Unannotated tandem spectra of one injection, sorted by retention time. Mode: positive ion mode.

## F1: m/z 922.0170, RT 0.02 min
301.1406/11%
302.1374/4%
335.0868/1%
460.1032/1%
565.9635/2%
644.0233/1%
654.5952/1%
677.9594/1%
677.9860/2%
679.9839/1%
769.9774/1%
789.7007/1%
789.9918/4%
922.0145/100%

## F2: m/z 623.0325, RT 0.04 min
125.9909/3%
245.9379/3%
269.9377/5%
287.9466/6%
289.9418/6%
290.9292/4%
291.9379/3%
292.9264/3%
309.9535/3%
331.9541/13%
333.9490/4%
351.9556/8%
353.9579/6%
373.9630/4%
393.9669/24%
395.9691/5%
413.9780/12%
415.9716/15%
455.9859/22%
457.9793/7%
475.9943/23%
477.9880/40%
478.9846/5%
540.0048/100%
541.0092/12%
558.0170/30%
559.0223/4%
623.0323/93%

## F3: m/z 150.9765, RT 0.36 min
98.0274/12%
106.0630/14%
108.0365/10%
110.0353/95%
119.0360/12%
122.0776/10%
128.0434/37%
129.0496/10%
134.0557/12%
135.0309/100%
136.0022/10%

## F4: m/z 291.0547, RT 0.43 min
96.0477/6%
97.0321/6%
112.0880/6%
114.0464/6%
120.0541/5%
120.0832/9%
121.0626/6%
128.0100/6%
132.1038/5%
136.0265/7%
136.0659/6%
144.1088/6%
147.1147/7%
152.0551/10%
153.0348/5%
159.0298/72%
160.0168/7%
164.1011/10%
166.0832/9%
174.0394/100%
212.1246/8%
230.1007/8%
230.1281/12%
258.1350/6%

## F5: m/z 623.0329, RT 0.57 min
125.9919/6%
245.9328/4%
247.9293/4%
265.0793/7%
269.9378/5%
287.9474/4%
289.9431/8%
290.0055/3%
290.9261/4%
291.9389/5%
311.9506/4%
329.9557/4%
331.9536/13%
333.9581/4%
349.9627/6%
351.9613/6%
353.9590/5%
354.9386/4%
373.9667/5%
393.9675/21%
394.9733/3%
395.9611/4%
413.9710/17%
415.9700/14%
416.9616/6%
455.9856/23%
457.9832/7%
475.9931/20%
477.9903/36%
478.9798/6%
540.0052/100%
541.0091/14%
542.0184/4%
558.0198/34%
559.0261/3%
623.0306/82%

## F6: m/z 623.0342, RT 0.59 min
125.9889/7%
204.9741/5%
248.9831/6%
265.0785/4%
269.9372/6%
274.9191/4%
280.0945/6%
287.9443/6%
289.9408/10%
290.9341/4%
291.9417/4%
292.9275/4%
309.9570/4%
311.9473/4%
329.9560/7%
331.9500/17%
333.9486/6%
349.9607/5%
351.9553/12%
352.9404/4%
353.9567/7%
373.9616/7%
393.9688/27%
413.9750/21%
415.9693/16%
455.9851/22%
457.9842/6%
475.9940/20%
477.9881/41%
478.9948/4%
540.0070/100%
541.0047/11%
542.0187/4%
558.0179/31%
559.0151/6%
623.0318/98%

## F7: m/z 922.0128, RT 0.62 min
97.0285/4%
104.1139/4%
154.0627/4%
196.9851/5%
213.0829/4%
221.0244/5%
227.1116/3%
265.0794/4%
275.0810/3%
280.0824/8%
296.0539/10%
301.1348/4%
303.0357/5%
307.0031/4%
307.0484/8%
562.0085/4%
629.1027/3%
789.9507/5%
790.0239/4%
922.0144/100%

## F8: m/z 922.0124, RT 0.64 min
104.1081/6%
129.1380/3%
142.0686/3%
175.0056/3%
175.1192/3%
221.0171/6%
275.0555/3%
280.0923/7%
284.0403/3%
296.0191/4%
296.0427/5%
296.0617/6%
301.1428/7%
303.1237/3%
307.0471/3%
357.0291/3%
538.8941/3%
565.9737/3%
789.9830/3%
919.6135/3%
922.0128/100%

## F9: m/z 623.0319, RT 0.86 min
125.9917/4%
204.9750/4%
247.9308/3%
269.9345/4%
287.9424/4%
289.9419/9%
290.9279/6%
291.9343/4%
329.9623/4%
331.9526/14%
333.9481/3%
351.9578/8%
353.9527/6%
371.9696/4%
373.9582/4%
391.9732/4%
393.9682/26%
395.9670/5%
413.9766/14%
415.9706/16%
455.9908/18%
457.9841/8%
475.9941/22%
477.9873/36%
478.9876/6%
540.0058/100%
541.0157/11%
558.0170/32%
559.0187/4%
602.0261/3%
623.0345/86%

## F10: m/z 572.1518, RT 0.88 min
98.9859/4%
135.0287/10%
136.0604/5%
137.0472/10%
152.0053/4%
152.0569/100%
153.0369/4%
153.0616/15%
165.0621/3%
173.9868/4%
184.0510/3%
186.0725/5%
216.0683/4%
237.1615/4%
244.1513/4%
310.8643/3%
391.0153/4%

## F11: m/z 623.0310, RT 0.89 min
125.9921/6%
245.9366/4%
247.9359/3%
269.9374/6%
287.9490/4%
289.9425/6%
290.9285/6%
291.9409/3%
309.9488/4%
311.9450/4%
329.9550/4%
331.9522/13%
333.9518/4%
349.9619/4%
351.9574/8%
353.9539/5%
373.9660/7%
391.9707/3%
393.9703/26%
395.9679/5%
411.9788/3%
413.9746/15%
414.9714/3%
415.9724/17%
416.9544/3%
455.9851/24%
457.9846/8%
475.9922/29%
477.9868/40%
478.9832/5%
540.0052/100%
541.0099/12%
558.0173/32%
559.0179/4%
623.0317/86%

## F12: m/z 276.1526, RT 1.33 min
112.0447/6%
120.0770/5%
130.0893/11%
145.0440/7%
149.0208/100%
161.0680/5%
167.1167/6%
176.9866/5%
177.0771/6%
193.0887/8%
233.1193/11%
246.0885/5%
274.1293/6%

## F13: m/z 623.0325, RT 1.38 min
125.9903/3%
204.9745/4%
245.9376/4%
269.9341/5%
274.9302/3%
287.9467/5%
289.9414/7%
290.9256/4%
291.9403/6%
309.9500/3%
311.9430/3%
329.9584/4%
331.9520/10%
333.9502/4%
351.9602/10%
352.9474/4%
353.9564/4%
371.9697/3%
373.9653/5%
391.9706/3%
393.9703/24%
395.9683/5%
413.9761/17%
415.9723/15%
455.9867/22%
457.9824/6%
475.9931/24%
476.9971/4%
477.9871/41%
478.9837/5%
540.0076/100%
541.0095/12%
558.0161/32%
559.0183/6%
623.0337/94%

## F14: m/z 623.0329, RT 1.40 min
125.9899/5%
245.9340/4%
269.9357/7%
287.9460/5%
289.9422/9%
290.9256/5%
291.9408/6%
311.9452/4%
329.9574/4%
331.9520/12%
333.9438/4%
349.9636/4%
351.9595/8%
352.9429/4%
353.9549/5%
373.9654/5%
393.9699/22%
395.9660/5%
413.9782/15%
415.9709/15%
455.9896/24%
457.9823/9%
475.9941/25%
477.9910/40%
478.9825/7%
540.0052/100%
541.0067/13%
558.0172/34%
559.0233/4%
623.0322/92%

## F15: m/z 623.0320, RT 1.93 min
245.9365/4%
269.9308/5%
287.9455/4%
289.9396/8%
290.9295/4%
291.9343/5%
311.9429/4%
329.9586/4%
331.9552/14%
349.9662/4%
351.9589/9%
352.9412/4%
353.9561/5%
393.9698/23%
395.9678/4%
413.9736/16%
415.9685/15%
455.9883/19%
457.9831/10%
475.9928/19%
477.9871/46%
478.9846/6%
539.8981/4%
540.0049/100%
541.0089/14%
558.0152/36%
559.0160/6%
623.0309/97%

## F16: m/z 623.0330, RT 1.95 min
269.9380/4%
274.9344/3%
287.9508/4%
289.9409/9%
290.9294/5%
291.9378/4%
309.9513/4%
311.9456/4%
329.9561/4%
331.9554/15%
333.9463/4%
349.9608/4%
351.9571/9%
353.9571/6%
373.9651/6%
391.9778/4%
393.9707/28%
395.9642/7%
413.9767/14%
415.9706/14%
455.9872/20%
457.9844/7%
475.9927/26%
477.9899/41%
478.9822/5%
540.0051/100%
541.0059/12%
558.0197/31%
559.0202/4%
623.0333/94%

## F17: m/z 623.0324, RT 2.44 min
125.9907/5%
204.9737/4%
269.9386/4%
287.9483/4%
289.9415/8%
290.9283/4%
291.9391/5%
309.9520/3%
311.9497/3%
329.9585/4%
331.9526/14%
333.9456/5%
351.9586/9%
352.9407/4%
353.9537/5%
373.9623/4%
393.9704/21%
413.9702/13%
415.9712/16%
416.9580/4%
455.9868/18%
457.9852/7%
475.9935/23%
477.9891/36%
478.9836/5%
540.0054/100%
541.0110/14%
558.0160/32%
559.0157/4%
623.0317/87%

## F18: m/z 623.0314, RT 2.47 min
125.9909/5%
204.9767/4%
245.9387/4%
269.9367/4%
274.9328/5%
287.9494/5%
289.9441/9%
290.9265/5%
291.9395/6%
292.9240/3%
309.9535/4%
311.9500/4%
329.9558/6%
331.9532/15%
333.9492/5%
351.9579/11%
352.9457/4%
353.9549/6%
373.9630/5%
391.9741/4%
393.9685/27%
395.9669/6%
411.9785/3%
413.9755/16%
415.9715/16%
416.9535/4%
455.9842/22%
457.9831/7%
475.9915/28%
477.9904/45%
478.9894/6%
540.0057/100%
541.0062/14%
558.0157/35%
559.0280/6%
623.0322/96%

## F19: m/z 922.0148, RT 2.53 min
105.1004/2%
301.0751/11%
301.1420/2%
302.0751/2%
311.9989/1%
455.1685/2%
471.2273/2%
646.1832/1%
657.9925/2%
677.9849/4%
789.9603/3%
790.0035/3%
791.0121/1%
922.0168/100%

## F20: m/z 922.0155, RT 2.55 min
173.0862/2%
184.0784/2%
270.0726/1%
301.0717/11%
301.1282/1%
411.9290/1%
427.1884/2%
471.7191/1%
493.0099/1%
677.9605/2%
789.8796/1%
789.9612/3%
790.0014/3%
791.0276/1%
922.0187/100%

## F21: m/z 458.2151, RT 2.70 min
99.0418/5%
104.1060/41%
105.1071/4%
121.1011/3%
132.0693/4%
136.0643/4%
139.0700/5%
155.0792/3%
155.0993/5%
173.1108/4%
178.0334/4%
182.0382/8%
183.0638/6%
183.9411/3%
184.0359/8%
184.0751/100%
185.0797/8%
190.0960/4%
194.0867/4%
231.0681/4%
245.1459/5%
256.0289/4%
258.0458/4%
258.1085/7%
275.1393/6%
276.1568/5%
281.1207/4%
301.0762/7%
302.0819/4%
315.1268/5%
344.2315/3%
369.1057/4%
370.1256/4%
440.2129/6%

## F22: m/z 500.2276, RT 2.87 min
104.1051/21%
105.1123/3%
128.0777/3%
155.1177/7%
173.1277/13%
178.0394/4%
184.0125/4%
184.0704/100%
185.0475/3%
185.0711/8%
195.1072/4%
198.0509/3%
199.0309/4%
209.1366/3%
222.0863/3%
223.0881/4%
223.1429/3%
227.0429/3%
227.1765/4%
235.0710/4%
241.0816/4%
258.1053/3%
282.1081/4%
287.2016/6%
291.0536/3%
294.0860/3%
311.1639/4%
313.1688/3%
325.1015/4%
366.1714/3%
399.1535/4%
439.1442/4%
480.2526/6%
482.1477/4%
482.2039/8%
500.2291/11%

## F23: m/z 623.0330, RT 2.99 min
204.9744/4%
269.9343/5%
287.9472/5%
289.9430/7%
290.9273/5%
291.9369/5%
311.9478/4%
329.9566/4%
331.9527/12%
333.9506/4%
351.9627/8%
353.9543/5%
371.9668/4%
373.9643/4%
393.9699/22%
395.9672/5%
413.9767/14%
415.9728/11%
455.9881/17%
457.9828/9%
475.9932/24%
477.9897/36%
478.9861/5%
540.0062/100%
541.0105/13%
558.0170/33%
559.0212/4%
623.0316/97%

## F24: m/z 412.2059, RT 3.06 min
95.0848/5%
103.0472/4%
104.1073/12%
105.1060/5%
115.0364/4%
121.0694/5%
124.9985/9%
126.0588/4%
149.0919/4%
152.0544/7%
164.0608/6%
171.1088/5%
180.0713/4%
183.0616/6%
183.1005/4%
184.0295/6%
184.0718/100%
185.0679/9%
192.0882/5%
196.1084/6%
197.1256/5%
199.0854/5%
212.1016/7%
213.0931/5%
218.1132/6%
220.0403/5%
229.1471/5%
233.0386/4%
251.0982/4%
258.1163/4%
260.1089/11%
282.1026/4%
292.0873/4%
327.0753/6%
327.1509/5%
412.2104/8%

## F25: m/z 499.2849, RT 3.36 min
104.1055/3%
116.0710/12%
121.1009/3%
124.9981/2%
130.1016/2%
136.0752/2%
147.1134/5%
149.1070/2%
157.1014/3%
158.0523/2%
158.0942/7%
164.0688/13%
175.0681/3%
175.1198/100%
176.1221/7%
177.1216/2%
178.0822/2%
182.0809/10%
183.0808/2%
184.0720/15%
187.1050/3%
195.1162/2%
197.1054/2%
207.1467/2%
209.1390/3%
240.0969/2%
246.0811/2%
256.1049/4%
256.1304/4%
259.0894/2%
285.1786/4%
286.0763/2%
287.2033/3%
306.1490/2%
327.0885/2%
366.1845/3%

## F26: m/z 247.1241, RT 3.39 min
104.1094/32%
119.0872/11%
125.0007/27%
125.0978/6%
126.0643/9%
138.0624/14%
138.1225/12%
139.0713/16%
140.0443/15%
140.0804/7%
154.0751/10%
158.0546/8%
162.0929/8%
163.0721/17%
166.0929/22%
166.1187/22%
167.1024/11%
174.0864/8%
176.1090/8%
180.0678/6%
180.0997/8%
181.0883/6%
184.0677/76%
185.0763/7%
186.0800/9%
194.1175/27%
203.0718/7%
208.1458/30%
217.1054/7%
218.0727/7%
218.1243/8%
219.1117/22%
231.1101/6%
236.1369/100%
237.1404/17%
245.0923/9%

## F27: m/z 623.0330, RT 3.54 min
125.9928/4%
184.0739/5%
269.9381/4%
287.9473/5%
289.9440/6%
291.9372/4%
311.9482/4%
329.9572/5%
331.9514/12%
349.9644/4%
351.9569/8%
353.9535/4%
373.9706/4%
393.9695/25%
395.9644/4%
413.9745/15%
415.9743/16%
416.9594/5%
455.9892/21%
457.9816/7%
475.9940/25%
477.9891/39%
478.9883/5%
540.0066/100%
541.0058/9%
558.0190/32%
623.0319/100%

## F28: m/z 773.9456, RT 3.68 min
126.0213/1%
208.0621/1%
227.1416/1%
319.2408/3%
337.2508/15%
338.2533/4%
462.2652/100%
463.2690/30%
464.2666/9%
465.2683/2%
480.2757/42%
481.2792/13%
482.2779/4%
498.2867/29%
499.2901/8%
500.2872/3%
516.2966/10%
517.2999/3%

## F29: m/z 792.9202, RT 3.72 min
126.0219/2%
208.0607/1%
209.1302/1%
227.1429/2%
319.2398/4%
337.2504/19%
338.2532/6%
352.1558/1%
462.2651/100%
463.2686/29%
464.2659/9%
465.2683/2%
480.2755/30%
481.2791/10%
482.2804/3%
498.2862/14%
499.2913/4%
500.2127/14%
500.2848/1%
501.2185/4%
502.2188/1%
516.2994/4%
517.2992/1%
518.2227/5%
519.2241/1%
536.2323/2%
554.2441/7%
555.2465/2%

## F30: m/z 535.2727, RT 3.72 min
126.0219/7%
159.1164/3%
185.1321/2%
199.1456/3%
208.0627/8%
209.1324/4%
211.1456/1%
213.1632/2%
227.1429/6%
227.1781/2%
228.1478/1%
229.1602/1%
241.1937/1%
255.1739/1%
319.2419/8%
320.2426/3%
337.2503/32%
338.2531/9%
339.2586/1%
352.1474/2%
462.2657/100%
463.2675/30%
464.2654/8%
465.2701/1%
480.2725/5%
481.2426/4%
481.7375/2%
484.2332/1%
498.2827/1%
500.2130/33%
501.2174/11%
502.2168/4%
504.2074/1%
518.2226/18%
519.2305/5%
520.2354/3%

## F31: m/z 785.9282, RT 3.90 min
126.0239/2%
227.1435/2%
268.1572/5%
319.2427/4%
337.2466/14%
338.2537/5%
395.2550/6%
413.2665/8%
414.2680/2%
462.2661/100%
463.2676/25%
464.2713/9%
480.2758/40%
481.2045/2%
481.2779/11%
482.2708/4%
484.2424/3%
485.2380/2%
498.2244/4%
498.2858/24%
499.2866/6%
500.2669/2%
500.3047/1%
502.2498/5%
503.2630/3%
516.2974/6%
517.2858/3%
520.2726/18%
521.2742/5%
522.2463/2%
538.1625/3%
538.2786/77%
539.2809/24%
540.2804/7%
542.3582/4%
543.3536/2%

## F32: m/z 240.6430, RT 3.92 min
105.0679/6%
107.0849/8%
108.0099/14%
117.0680/7%
119.0862/6%
126.0218/100%
127.0259/5%
128.0163/6%
129.0684/5%
131.0830/5%
133.1007/6%
143.0862/12%
145.1016/15%
146.1031/4%
147.1140/6%
155.0836/6%
157.1015/12%
159.1147/14%
161.1307/5%
169.1021/6%
171.1179/6%
172.1275/4%
173.1371/5%
183.1169/10%
185.1326/13%
195.1148/9%
197.1322/7%
199.1472/25%
201.1585/11%
209.1349/7%
211.1472/11%
212.1518/5%
213.1592/10%
225.1648/6%
227.1821/9%
237.1582/11%

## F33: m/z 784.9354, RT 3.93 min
227.1501/2%
266.1728/2%
319.2399/4%
337.2506/21%
338.2571/5%
339.2506/2%
395.2535/5%
413.2639/7%
414.2715/2%
462.1054/3%
462.2651/100%
463.1883/2%
463.2677/27%
464.2610/10%
480.2743/38%
481.2745/13%
482.2761/4%
484.2464/4%
498.2885/27%
499.2887/7%
500.2899/3%
502.2630/8%
503.2620/3%
516.2958/8%
517.3068/2%
520.2683/20%
521.2736/6%
522.2698/3%
538.0978/2%
538.1765/4%
538.2798/87%
539.2848/25%
540.2853/10%
541.2736/2%
542.3193/2%
542.3669/4%

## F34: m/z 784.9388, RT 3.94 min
126.0241/3%
148.0006/2%
208.0642/2%
227.1785/2%
268.1607/8%
269.1714/2%
319.2384/4%
337.2480/20%
338.2546/6%
395.2598/4%
413.2638/8%
414.2708/3%
462.2649/100%
463.2698/30%
464.2678/9%
465.2660/2%
480.2780/40%
481.2794/10%
482.2836/3%
484.2466/4%
498.2235/3%
498.2846/20%
499.2896/5%
500.2793/2%
502.2577/11%
503.2502/2%
516.3021/10%
517.3038/2%
520.2687/21%
521.2780/7%
529.3196/2%
538.1584/3%
538.2792/82%
539.2807/26%
540.2797/7%
542.3555/3%

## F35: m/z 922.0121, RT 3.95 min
99.0435/1%
103.1163/1%
146.1634/2%
199.1432/1%
208.0061/1%
268.1629/1%
269.1688/1%
294.1567/5%
297.2144/1%
299.2265/1%
303.2281/2%
304.2265/1%
320.2314/1%
320.2630/1%
331.0687/1%
337.2521/3%
349.7200/1%
407.2238/1%
453.9426/1%
462.2702/11%
463.2800/3%
464.2706/2%
480.2318/1%
480.2741/4%
481.2762/1%
498.2409/1%
498.2932/1%
501.2369/1%
538.2816/1%
539.2795/1%
565.9598/1%
677.9677/2%
789.9017/1%
789.9916/3%
809.3724/1%
922.0155/100%

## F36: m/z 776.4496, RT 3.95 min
126.0223/2%
208.0634/1%
227.1425/1%
319.2409/3%
337.2506/16%
338.2534/4%
462.2651/100%
463.2686/32%
464.2668/9%
465.2682/2%
480.2757/44%
481.2794/14%
482.2760/4%
498.2861/28%
499.2898/9%
500.2887/3%
516.2974/10%
517.3017/3%
518.2987/1%

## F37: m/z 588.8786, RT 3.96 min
129.1403/7%
146.1653/100%
147.1127/2%
147.1671/9%
159.1151/1%
184.0702/5%
199.1477/2%
208.0671/3%
209.1308/2%
213.1642/3%
227.1440/5%
227.1773/2%
229.1571/2%
241.1968/1%
248.0965/1%
274.1112/1%
295.2016/2%
295.2458/2%
319.1967/1%
319.2386/8%
320.2426/1%
337.2018/3%
337.2500/24%
338.2449/4%
352.1558/2%
420.2247/2%
462.1507/2%
462.2658/58%
463.2684/21%
464.2740/7%
480.2758/7%
481.2723/3%
498.2852/2%
499.2967/1%
550.2425/2%
558.0186/2%

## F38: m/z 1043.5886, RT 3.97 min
337.2523/8%
462.2665/100%
463.1687/2%
463.2687/29%
464.2646/10%
465.2658/2%
480.2760/93%
481.2809/32%
482.2757/9%
483.2679/2%
498.2859/98%
499.2901/30%
500.2875/8%
501.2861/3%
516.2969/60%
517.2988/21%
518.2996/8%
519.3007/3%
520.2740/6%
521.2695/2%
533.3250/8%
534.3111/2%
538.2804/79%
539.2829/23%
540.2827/9%
541.2760/3%
1013.5828/4%
1014.6054/3%
1031.4415/5%
1031.5956/50%
1032.4575/4%
1032.5990/34%
1033.5996/16%
1034.5808/6%
1035.5762/4%
1036.5778/2%

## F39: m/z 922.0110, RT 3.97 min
146.1686/1%
148.1646/1%
161.1440/1%
184.0726/1%
199.1566/1%
201.1702/1%
270.1974/1%
279.2160/2%
295.2212/1%
297.2302/1%
298.2423/1%
299.2418/2%
300.2397/1%
303.2144/2%
303.2421/2%
337.2546/2%
368.1939/1%
394.1908/1%
434.1743/1%
462.2613/11%
463.2614/4%
464.2632/1%
480.2692/4%
481.2821/1%
498.2849/2%
499.2954/1%
677.9353/1%
677.9890/1%
700.4737/1%
789.9219/1%
789.9986/2%
790.9960/1%
842.3419/1%
922.0153/100%

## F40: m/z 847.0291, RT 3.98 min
112.1163/4%
126.0135/3%
138.1092/3%
146.1099/5%
146.1648/85%
147.1129/3%
147.1667/10%
184.0731/4%
228.1542/4%
277.1641/4%
319.2420/4%
337.1927/4%
337.2487/14%
338.2502/10%
340.1270/3%
462.2642/100%
463.2732/52%
464.2256/4%
464.2714/16%
465.2735/5%
480.1779/4%
480.2755/36%
481.2750/22%
482.2896/7%
498.2841/27%
499.2821/9%
499.3259/3%
500.2927/5%
516.3038/11%
518.2822/3%
661.2955/4%
661.3231/5%
661.4545/43%
662.4554/18%
663.4688/7%
808.0228/8%

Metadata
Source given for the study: animalia
MS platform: maXis
Preparation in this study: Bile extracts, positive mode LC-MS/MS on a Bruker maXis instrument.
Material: bile
Method: positive mode LC-MS/MS, maXis
Project: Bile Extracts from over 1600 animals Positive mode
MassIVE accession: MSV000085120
